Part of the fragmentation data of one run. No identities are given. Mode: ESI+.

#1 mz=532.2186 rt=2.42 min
strong (>30%): 473.145 532.218
medium (5-30%): 265.089 275.100 474.145 475.151
weak (<5%): 231.067 233.067 265.141 275.055 297.107 326.110 342.114 427.126

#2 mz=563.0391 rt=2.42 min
strong (>30%): 293.014
medium (5-30%): 271.035 294.014 311.021 337.102 560.253 561.203
weak (<5%): 157.133 215.142 293.715 294.995 386.189 399.103 535.189

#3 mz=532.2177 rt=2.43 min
strong (>30%): 473.142 532.215
medium (5-30%): 160.043 261.071 269.083 294.086 299.138 319.087 328.940 412.031 443.098 463.789 474.156 519.216

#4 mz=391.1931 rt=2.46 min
strong (>30%): 149.060 154.089 161.061 168.103 170.116 175.101 193.095 197.045 210.110 246.095 274.055 355.685 385.156 389.196

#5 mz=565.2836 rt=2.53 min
strong (>30%): 337.102 565.283
medium (5-30%): 249.072 338.108 339.117 491.428 563.146 563.218
weak (<5%): 116.067 148.061 330.153 337.069 365.062 453.059

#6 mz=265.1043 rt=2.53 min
strong (>30%): 178.053 207.097 249.148 265.101
medium (5-30%): 106.038 129.072 136.042 156.085 156.982 206.088 222.892 223.822 225.123 237.080

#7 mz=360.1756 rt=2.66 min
strong (>30%): 360.176
medium (5-30%): 102.084 140.093 143.107 150.081 163.079 164.912 199.177 243.100 243.166 297.150 307.157 335.148 343.167

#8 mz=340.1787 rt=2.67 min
strong (>30%): 340.179
medium (5-30%): 338.103
weak (<5%): 87.038 134.055 164.071 223.053 243.081 288.079 293.169 298.047 302.118 326.776 337.165 338.152

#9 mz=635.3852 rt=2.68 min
strong (>30%): 133.083 177.107 635.390
medium (5-30%): 89.055 90.061 182.074 221.141 250.878 385.186 479.168 529.317 601.257 633.260 633.348

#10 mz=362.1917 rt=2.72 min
strong (>30%): 362.191
medium (5-30%): 91.049 163.075 166.083 206.071 216.084 225.125 291.077 316.112 345.136 350.115 359.697 360.175 360.210

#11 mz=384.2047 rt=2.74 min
strong (>30%): 384.204
weak (<5%): 89.056 122.063 126.090 127.119 133.087 168.104 180.102 188.092 302.693 321.096 381.696 382.138 382.198

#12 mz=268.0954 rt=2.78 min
strong (>30%): 143.073 209.118 227.057 245.067 263.077 264.088
medium (5-30%): 145.050 149.014 155.055 165.002 182.114 225.144 240.111 258.095

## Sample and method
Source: Homo sapiens
MS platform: maXis
Material: feces
Clinical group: healthy
Data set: DrugMetabolism
MassIVE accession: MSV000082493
